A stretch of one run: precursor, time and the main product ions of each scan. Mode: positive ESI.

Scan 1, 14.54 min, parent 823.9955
strong (>30%): 223.1687 183.1371 406.2148
medium (5-30%): 263.1996 806.0012 147.1166 123.0800 804.9981 121.1008 594.3268 267.2317 186.1052 646.3801 149.1320 224.1723 595.3227 191.1430 177.1645 163.1473 161.1317 159.1165 382.1404 135.1165 175.1475 372.6688 165.1272 224.9667 125.0960 155.1057 245.1909 213.1630 177.1275 145.1008 203.1422 137.0960 133.1007

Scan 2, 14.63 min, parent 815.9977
strong (>30%): 794.5013 794.0005 223.1684 183.1376 795.0000
medium (5-30%): 452.2234 123.0801 263.1997 149.1322 612.3294 135.1162 147.1163 496.2085 161.1323 121.1011 119.0851 259.1326 191.1427 267.2316 245.1894 795.5036 796.4940 691.4406 159.1167 145.1008 492.2507 147.0435 175.1479 201.1640 664.4017 424.2256 163.1113 205.1586 133.1006 165.1270 536.2380

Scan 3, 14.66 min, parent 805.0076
strong (>30%): 183.1376 223.1689 272.2580 123.0804 452.2199 155.1062 263.1991 147.1165 149.1322 121.1009 424.2253 564.3108 133.1008 135.1164
medium (5-30%): 612.3339 191.1428 245.1897 139.1114 187.1476 568.3025 159.1164 161.1324 177.1270 329.2458 373.2730 165.1271 119.0853 123.1167 173.1318 224.1722 184.1418 219.1749 175.1477 201.1633

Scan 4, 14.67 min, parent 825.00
strong (>30%): 223.1687 183.1377 804.9924 406.2139 594.3201 123.0802 263.2000 646.3907 147.1166
medium (5-30%): 149.1321 805.4927 145.1009 450.2035 121.1010 550.2950 595.3253 267.2314 125.0959 155.1062 224.1724 165.1271 135.1165 187.1476 191.1427 272.2578 175.1479 133.1008 407.2180 382.1424 139.1116 321.1324 163.1117 119.0852 434.2095 129.0908 161.1322

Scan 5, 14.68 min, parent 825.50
strong (>30%): 804.9942 223.1689 183.1375 594.3207 406.2125 805.4938 123.0806 263.1997 646.3825 382.1425
medium (5-30%): 147.1165 155.1063 595.3250 450.2053 121.1009 135.1163 161.1319 191.1430 149.1323 133.1010 407.2185 664.3992 139.1116 125.0958 272.2577 490.2763 516.2913 163.1115 267.2303 119.0853 647.3957 638.3132 224.1718 145.1007 187.1478 434.2072

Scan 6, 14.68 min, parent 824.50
strong (>30%): 223.1689 594.3202 183.1378 406.2158 263.1987 123.0805
medium (5-30%): 804.9943 664.3981 550.2946 155.1061 121.1011 149.1322 450.2052 267.2310 147.1164 135.1164 646.3898 272.2576 434.2118 321.1318 516.2874 163.1113 133.1007 145.1006 125.0958 595.3235 490.2732 165.1271 382.1423 187.1477 161.1320 186.1052 638.3057 294.2398 191.1429 801.4885

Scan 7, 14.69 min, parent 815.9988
strong (>30%): 183.1377 793.9963 794.5010 793.4958 223.1687 263.2005 792.9898 123.0805 612.3364 135.1163 259.1325 149.1321 267.2314 147.1166 125.0960 452.2228 145.1007 119.0852 191.1426
medium (5-30%): 161.1316 133.1007 794.9942 245.1892 121.1007 796.4810 155.1064 496.2093 163.1117 568.3032 159.1168 173.1321 175.1477 272.2577 492.2558 613.3326 165.1268

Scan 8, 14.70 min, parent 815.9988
strong (>30%): 183.1377 223.1687 793.9994 263.2004 259.1317 794.4980 793.4960 123.0801 452.2218 792.9926 149.1322 267.2302 147.1164 161.1321 121.1008 612.3309 135.1166 133.1008 191.1425 187.1477 125.0957 272.2572
medium (5-30%): 568.3054 159.1157 424.2237 147.0434 167.1425 406.2151 165.1271 129.0908 201.1635 496.2089 796.4891 795.4993 227.1784 795.0056

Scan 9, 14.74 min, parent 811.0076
strong (>30%): 793.4677 223.1689 794.4767 183.1376
medium (5-30%): 272.2574 123.0800 149.1322 536.2795 147.1164 155.1068 145.1016 580.3036 263.1995 406.2118 139.1116 195.1367 429.2895 450.2032 191.1435 478.9188 165.1276 119.0853 163.1113 335.7196 121.1007 315.0614 217.1556
weak (<5%): 177.1277 167.1412 166.9899 154.8662 133.1004 125.0956 118.1419

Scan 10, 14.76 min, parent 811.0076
strong (>30%): 793.4675 794.4794 223.1686 183.1376
medium (5-30%): 406.2145 651.3997 580.3097 147.1164 795.4691 123.0804 294.2392 165.1267 191.1425 683.9556 263.2007 459.5432 272.2571 139.1112 653.6696 121.1013 167.1426 155.1069 189.1650 133.1007 269.0901 159.1165 175.1477 149.1322 183.1524 161.1323 195.1379
weak (<5%): 125.0963

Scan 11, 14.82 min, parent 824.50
strong (>30%): 223.1684 183.1381 123.0802 594.3188 406.2147
medium (5-30%): 263.1993 147.1163 121.1009 135.1163 145.1008 267.2324 161.1322 822.4731 191.1434 155.1062 163.1111 165.1269 434.2116 151.1115 272.2567 205.1592 595.3141 175.1475 177.1636 133.1005 764.0970 179.1412 139.1112 638.3165 321.1312 536.1307 125.0958 393.1389 294.2411 153.0528 201.1649

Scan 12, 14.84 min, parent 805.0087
strong (>30%): 223.1686 183.1376 594.3206 406.2132 263.1998 155.1062
medium (5-30%): 123.0802 595.3176 272.2573 646.3870 267.2306 121.1009 149.1320 147.1163 125.0960 205.1595 550.2960 560.2780 133.1009 490.2740 407.2191 382.1433 450.2038 161.1320 191.1425 517.2906 434.2121 224.1728 135.1165 338.1536 165.1269 596.3157 217.9197 230.0959 187.1478 185.1312

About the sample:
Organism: Theonella swinhoei
Acquired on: Q Exactive
Preparation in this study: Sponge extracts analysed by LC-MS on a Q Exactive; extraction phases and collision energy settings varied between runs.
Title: Theonella swinhoei (white chemotype)
